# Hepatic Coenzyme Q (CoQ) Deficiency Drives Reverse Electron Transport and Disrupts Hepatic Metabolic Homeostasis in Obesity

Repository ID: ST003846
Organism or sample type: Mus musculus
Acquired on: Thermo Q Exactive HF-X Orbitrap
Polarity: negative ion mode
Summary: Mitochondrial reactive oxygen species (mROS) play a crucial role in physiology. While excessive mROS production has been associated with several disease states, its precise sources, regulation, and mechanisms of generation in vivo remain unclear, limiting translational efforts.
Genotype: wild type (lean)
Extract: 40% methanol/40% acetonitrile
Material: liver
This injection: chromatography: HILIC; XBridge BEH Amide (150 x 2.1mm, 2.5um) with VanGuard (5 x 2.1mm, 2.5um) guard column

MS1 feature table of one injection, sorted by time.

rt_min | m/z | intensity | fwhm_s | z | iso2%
4.91 | 342.016 | 1.6e4 | 20 | - | -
4.91 | 452.020 | 1.5e4 | 36 | - | -
4.94 | 139.026 | 2.9e4 | 10 | - | -
4.94 | 273.008 | 2.1e4 | 21 | - | -
4.94 | 301.964 | 1.9e4 | 19 | - | -
4.94 | 123.954 | 1.9e4 | 11 | - | -
4.96 | 123.983 | 1.5e5 | 5 | - | -
4.96 | 166.029 | 1.2e5 | 12 | - | -
4.96 | 123.932 | 8.1e4 | 23 | - | -
4.96 | 140.986 | 4.1e4 | 8 | - | -
4.96 | 370.017 | 3.9e4 | 40 | - | -
4.96 | 223.904 | 2.9e4 | 22 | - | -
4.96 | 279.930 | 2.5e4 | 11 | - | -
4.96 | 134.837 | 2.1e4 | 21 | - | -
4.96 | 281.928 | 1.9e4 | 10 | - | -
4.98 | 123.982 | 1.2e5 | 4 | - | -
4.98 | 124.083 | 9.4e4 | 16 | - | -
4.98 | 221.906 | 5.8e4 | 19 | - | -
4.98 | 298.972 | 5.2e4 | 23 | - | -
4.98 | 393.000 | 2.9e4 | 51 | - | -
4.98 | 460.143 | 2.8e4 | 30 | - | -
4.98 | 357.940 | 2.5e4 | 20 | - | -
4.98 | 347.113 | 2.5e4 | 11 | - | -
4.98 | 272.003 | 2.0e4 | 21 | - | -
4.98 | 132.840 | 1.7e4 | 9 | - | -
5.00 | 124.019 | 4.3e4 | 9 | - | -
5.00 | 125.013 | 3.3e4 | 23 | - | -
5.00 | 124.069 | 2.0e4 | 19 | - | -
5.00 | 123.945 | 1.9e4 | 16 | - | -
5.02 | 123.996 | 3.1e4 | 11 | - | -
5.02 | 181.917 | 2.5e4 | 7 | - | -
5.02 | 124.025 | 1.8e4 | 11 | - | -
5.02 | 116.035 | 1.8e4 | 24 | - | -
5.02 | 300.968 | 1.7e4 | 23 | - | -
5.02 | 213.016 | 1.6e4 | 32 | - | -
5.02 | 451.976 | 1.5e4 | 24 | - | -
5.05 | 361.092 | 1.4e5 | 18 | 1 | -
5.05 | 123.983 | 1.2e5 | 12 | - | -
5.05 | 411.984 | 3.9e4 | 19 | - | -
5.05 | 500.004 | 3.0e4 | 21 | - | -
5.05 | 124.084 | 3.0e4 | 23 | - | -
5.05 | 123.991 | 2.3e4 | 14 | - | -
5.05 | 668.030 | 1.9e4 | 12 | - | -
5.05 | 124.024 | 1.8e4 | 20 | - | -
5.05 | 575.990 | 1.7e4 | 20 | - | -
5.05 | 711.996 | 1.6e4 | 23 | - | -
5.05 | 598.973 | 1.3e4 | 16 | - | -
5.07 | 428.993 | 5.3e4 | 23 | - | -
5.07 | 140.986 | 3.8e4 | 12 | - | -
5.07 | 141.048 | 3.4e4 | 9 | - | -
5.07 | 286.978 | 2.7e4 | 27 | - | -
5.07 | 558.980 | 2.5e4 | 15 | - | -
5.07 | 96.009 | 1.8e4 | 111 | - | -
5.09 | 124.033 | 1.4e5 | 8 | - | -
5.09 | 418.001 | 1.2e5 | 20 | - | -
5.09 | 353.007 | 7.3e4 | 26 | - | -
5.09 | 123.957 | 6.9e4 | 11 | - | -
5.09 | 124.058 | 6.3e4 | 23 | - | -
5.09 | 543.015 | 5.0e4 | 16 | - | -
5.09 | 293.176 | 4.6e4 | 13 | 1 | -
5.09 | 564.998 | 4.2e4 | 19 | - | -
5.09 | 435.010 | 4.1e4 | 26 | - | -
5.09 | 127.007 | 4.0e4 | 24 | - | -
5.09 | 521.033 | 3.6e4 | 18 | - | -
5.09 | 208.006 | 2.8e4 | 32 | - | -
5.09 | 510.996 | 2.7e4 | 24 | - | -
5.09 | 493.987 | 2.7e4 | 19 | - | -
5.09 | 126.905 | 2.5e4 | 31 | - | -
5.09 | 690.013 | 1.9e4 | 11 | - | -
5.09 | 419.996 | 1.8e4 | 16 | - | -
5.09 | 180.943 | 1.7e4 | 9 | - | -
5.09 | 646.048 | 1.4e4 | 16 | - | -
5.11 | 123.982 | 1.4e5 | 7 | - | -
5.11 | 124.062 | 2.2e4 | 11 | - | -
5.11 | 123.946 | 2.1e4 | 9 | - | -
5.11 | 88.041 | 2.0e4 | 20 | - | -
5.11 | 386.983 | 1.9e4 | 26 | - | -
5.14 | 106.981 | 3.7e4 | 23 | - | -
5.14 | 123.667 | 2.3e4 | 24 | - | -
5.14 | 124.350 | 2.1e4 | 24 | - | -
5.16 | 125.005 | 1.2e5 | 24 | - | -
5.16 | 364.000 | 1.1e5 | 27 | - | -
5.16 | 288.014 | 1.0e5 | 39 | - | -
5.16 | 346.990 | 7.5e4 | 20 | - | -
5.16 | 81.953 | 4.0e4 | 23 | - | -
5.16 | 239.986 | 3.3e4 | 31 | - | -
5.16 | 173.118 | 2.0e4 | 8 | - | -
5.16 | 439.986 | 1.8e4 | 7 | - | -
5.16 | 138.020 | 1.7e4 | 82 | - | -
5.18 | 234.976 | 1.0e5 | 69 | - | -
5.18 | 84.009 | 9.6e4 | 9 | - | -
5.18 | 83.025 | 6.5e4 | 67 | - | -
5.18 | 182.922 | 6.4e4 | 24 | - | -
5.18 | 145.051 | 6.3e4 | 11 | - | -
5.18 | 141.047 | 5.2e4 | 9 | - | -
5.18 | 446.003 | 4.5e4 | 25 | - | -
5.18 | 321.989 | 3.1e4 | 35 | - | -
5.18 | 97.976 | 3.0e4 | 50 | - | -
5.18 | 217.061 | 2.7e4 | 38 | - | -
5.18 | 117.056 | 2.7e4 | 13 | - | -
